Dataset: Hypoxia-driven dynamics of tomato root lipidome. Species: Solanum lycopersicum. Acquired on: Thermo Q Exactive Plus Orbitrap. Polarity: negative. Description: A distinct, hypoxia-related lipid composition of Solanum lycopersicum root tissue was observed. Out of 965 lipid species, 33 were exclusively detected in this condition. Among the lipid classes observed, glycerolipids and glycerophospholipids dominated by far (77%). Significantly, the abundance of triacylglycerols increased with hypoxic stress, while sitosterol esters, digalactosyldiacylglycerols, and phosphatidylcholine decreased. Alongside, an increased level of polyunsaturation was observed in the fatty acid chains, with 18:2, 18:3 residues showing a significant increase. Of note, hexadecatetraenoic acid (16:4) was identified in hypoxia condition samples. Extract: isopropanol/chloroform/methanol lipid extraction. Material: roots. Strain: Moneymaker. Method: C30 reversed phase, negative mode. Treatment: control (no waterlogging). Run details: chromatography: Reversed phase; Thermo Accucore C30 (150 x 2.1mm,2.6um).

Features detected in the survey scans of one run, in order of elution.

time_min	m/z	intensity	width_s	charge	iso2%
11.58	257.9083	8.3e4	19	-	-
11.58	144.9163	7.4e4	10	-	-
11.58	261.9142	6.8e4	14	-	-
11.60	851.5021	2.1e5	8	1	17
11.60	812.5454	1.9e5	19	1	-
11.60	897.4920	1.6e5	13	1	33
11.60	115.9159	1.4e5	19	-	-
11.60	756.4823	1.4e5	10	1	-
11.60	334.8548	1.4e5	11	-	-
11.60	333.8559	1.2e5	19	-	-
11.60	417.8758	1.1e5	18	1	-
11.60	338.8577	6.7e4	19	-	-
11.60	332.8553	6.1e4	35	-	-
11.63	783.5146	3.5e5	16	1	17
11.63	112.9883	1.3e5	41	-	-
11.63	158.9108	1.1e5	8	-	-
11.63	729.3618	6.6e4	10	-	-
11.63	144.9797	6.5e4	20	-	-
11.63	838.5241	6.1e4	10	1	-
11.63	206.8827	5.4e4	60	-	-
11.66	569.3784	3.0e5	11	1	-
11.66	113.0230	2.2e5	14	-	-
11.66	115.9604	1.5e5	19	-	-
11.66	819.4995	1.3e5	6	1	-
11.66	589.3682	1.1e5	11	1	-
11.66	703.3454	9.3e4	13	1	-
11.66	437.2059	8.9e4	46	-	-
11.66	657.3556	8.0e4	11	-	-
11.66	740.5231	6.6e4	16	-	-
11.66	186.8873	5.9e4	66	-	-
11.66	615.3839	5.7e4	11	-	-
11.68	129.0180	1.4e5	102	-	-
11.71	597.4098	2.6e5	11	1	-
11.71	643.1788	2.0e5	58	1	20
11.71	116.9690	6.9e4	18	-	-
11.71	144.9271	5.4e4	27	-	-
11.74	158.9681	1.4e5	30	-	-
11.76	369.3375	2.0e5	13	1	-
11.76	160.8916	1.0e5	58	-	-
11.76	791.5317	8.8e4	11	1	-
11.76	693.4375	6.1e4	8	-	-
11.76	112.9975	5.5e4	10	-	-
11.79	698.4771	4.2e5	18	1	11
11.79	736.5611	9.3e4	13	-	-
11.82	885.4226	1.2e5	16	1	-
11.84	383.2594	2.6e5	64	1	-
11.84	571.3942	1.8e5	13	1	-
11.84	836.4176	9.1e4	13	1	-
11.84	884.4233	5.4e4	14	-	-
11.90	731.4873	1.7e5	8	1	-
11.90	479.3744	7.2e4	11	-	-
11.92	774.5295	4.4e5	18	1	17
11.92	769.5033	3.8e5	10	1	-
11.92	159.0382	1.3e5	11	-	-
11.92	728.4874	9.0e4	10	1	-
11.92	829.5141	5.7e4	11	1	-
11.95	740.4874	5.8e5	13	1	17
11.95	503.3315	2.9e5	10	1	-
11.95	571.3188	1.1e5	11	-	-
11.98	130.9277	4.2e5	34	-	-
11.98	145.0495	3.1e5	72	-	-
11.98	617.3088	1.5e5	10	1	-
11.98	118.9314	1.3e5	42	-	-
11.98	115.9405	1.2e5	37	-	-
11.98	710.4773	6.0e4	8	-	-
12.00	158.9677	2.4e5	14	-	-
12.00	113.0230	2.2e5	27	-	-
12.00	159.0392	1.8e5	24	1	-
12.00	115.9595	1.8e5	21	1	-
12.00	144.9785	8.7e4	33	-	-
12.00	159.9816	6.6e4	16	-	-
12.00	100.9285	6.2e4	18	-	-
12.00	132.9153	5.7e4	24	-	-
12.00	204.8821	5.4e4	35	-	-
12.03	118.9351	2.3e5	59	-	-
12.03	483.1956	1.2e5	19	-	-
12.03	583.1363	8.6e4	11	1	-
12.03	144.9278	7.6e4	58	-	-
12.03	340.8597	5.8e4	14	-	-
12.06	838.5607	4.7e5	13	1	16
12.06	754.5032	3.7e5	11	1	-
12.06	134.9206	2.9e5	59	-	-
12.06	116.9679	1.0e5	32	-	-
12.06	598.1917	7.4e4	17	-	-
12.06	132.9171	5.8e4	16	-	-
12.08	340.2364	2.7e5	37	-	-
12.08	115.9150	1.8e5	16	-	-
12.08	190.9205	9.7e4	36	-	-
12.08	585.4100	9.3e4	11	-	-
12.08	115.0388	8.9e4	156	-	-
12.08	325.0590	6.4e4	54	-	-
12.08	119.9322	5.8e4	29	-	-
12.08	115.9117	5.6e4	11	-	-
12.11	826.5300	5.9e5	16	1	11
12.11	128.9273	1.8e5	38	-	-
12.11	858.4679	1.8e5	18	1	39
12.11	748.5139	1.2e5	18	1	31
12.11	146.9380	1.1e5	32	-	-
12.11	294.1795	7.6e4	32	-	-
12.11	815.4611	7.2e4	14	-	-
12.14	115.9236	1.8e5	59	-	-
12.14	597.1888	1.6e5	35	-	-
12.14	160.9900	1.4e5	34	-	-
12.14	144.9586	1.0e5	40	-	-
12.14	870.5249	9.3e4	18	1	-
12.14	116.9312	9.2e4	32	-	-
12.14	758.6142	6.8e4	8	-	-
12.16	100.9245	6.0e5	43	-	-
12.16	132.9275	6.2e4	57	-	-
12.16	783.5995	5.8e4	11	-	-
12.19	101.9227	1.8e5	35	-	-
12.19	407.1690	7.9e4	33	-	-
12.22	136.8904	2.5e5	56	-	-
12.22	724.4927	2.3e5	11	1	-
12.22	115.8784	1.8e5	29	-	-
12.22	176.9124	1.2e5	16	-	-
12.22	144.8651	8.9e4	38	-	-
12.22	629.1265	8.5e4	34	-	-
12.22	112.9976	7.5e4	19	-	-
12.24	102.9306	2.4e5	38	-	-
12.24	334.8549	1.7e5	14	-	-
12.24	162.8925	1.4e5	24	-	-
12.24	160.9345	1.3e5	18	-	-
12.24	157.9000	1.3e5	19	-	-
12.24	274.8959	1.2e5	16	-	-
12.24	161.8930	6.8e4	36	-	-
12.24	261.9142	6.5e4	19	-	-
12.24	112.9903	6.3e4	13	-	-
12.27	259.9007	6.1e5	16	-	-
12.27	199.8504	5.9e5	14	-	-
12.27	145.9301	5.1e5	40	-	-
12.27	303.8986	4.7e5	14	1	10
12.27	226.9782	3.6e5	16	-	-
12.27	201.8584	3.6e5	16	1	-
12.27	256.9064	2.9e5	16	-	-
12.27	131.9144	2.9e5	37	-	-
12.27	115.9153	1.9e5	34	-	-
12.27	115.9599	1.8e5	22	-	-
12.27	341.8575	1.6e5	18	-	-
12.27	210.9159	1.4e5	14	-	-
12.27	114.9886	1.3e5	15	-	-
12.27	202.8569	1.0e5	13	-	-
12.27	135.8936	9.8e4	18	-	-
12.27	244.8486	8.2e4	13	-	-
12.27	795.5298	7.6e4	14	-	-
12.27	307.9045	5.8e4	13	-	-
12.27	301.9042	5.8e4	13	-	-
12.30	118.9255	4.6e5	37	-	-
12.30	213.9102	2.6e5	16	1	-
12.30	417.8761	2.2e5	13	1	13
12.30	260.8990	1.7e5	14	-	-
12.30	342.8550	1.5e5	18	-	-
12.30	115.9609	1.5e5	14	-	-
12.30	330.8571	1.4e5	16	-	-
12.30	200.8507	1.3e5	14	-	-
12.30	116.9238	1.3e5	37	-	-
12.30	144.9283	9.7e4	24	-	-
12.30	116.8870	9.6e4	19	-	-
12.30	214.9088	8.6e4	21	-	-
12.30	127.0388	7.0e4	64	-	-
12.30	237.0803	6.2e4	16	-	-
12.30	335.9123	5.8e4	8	-	-
12.32	189.9204	6.3e5	60	-	-
12.32	796.5124	3.2e5	10	1	-
12.32	160.9174	3.2e5	34	-	-
12.32	336.8558	2.1e5	16	1	40
12.32	112.9887	1.3e5	24	-	-
12.32	119.9230	1.1e5	19	-	-
12.32	159.8929	1.0e5	64	-	-
12.32	115.9586	1.0e5	14	-	-
12.32	647.3890	9.8e4	14	1	-
12.32	116.9316	9.4e4	21	-	-
12.32	257.9085	9.4e4	16	-	-
12.32	180.9726	8.9e4	28	-	-
12.32	197.8560	6.8e4	14	-	-
12.32	132.8990	6.2e4	21	-	-
12.32	693.3949	5.6e4	14	-	-
12.35	198.8637	1.8e5	13	-	-
12.35	770.4981	1.5e5	8	1	-
12.35	118.9314	1.5e5	16	-	-
12.35	101.9400	1.4e5	59	-	-
12.35	333.8560	1.4e5	16	-	-
12.35	159.0409	1.3e5	22	-	-
12.35	557.3783	1.1e5	19	1	-
12.35	134.9265	1.1e5	58	-	-
12.35	335.8561	9.7e4	14	-	-
12.35	116.9690	8.9e4	14	-	-
12.35	144.9799	8.6e4	17	-	-
12.35	144.8667	8.3e4	18	-	-
12.35	242.9056	8.0e4	16	-	-
12.35	754.5391	7.0e4	11	-	-
12.35	332.8553	6.9e4	16	-	-
12.35	673.4049	6.6e4	14	-	-
12.35	260.9052	5.6e4	10	-	-
12.35	293.8700	5.5e4	10	-	-
12.38	117.9237	2.4e5	16	-	-
12.38	115.8796	1.7e5	27	-	-
12.38	158.9107	1.6e5	32	-	-
12.38	794.5340	1.0e5	8	-	-
12.38	228.9055	9.6e4	19	-	-
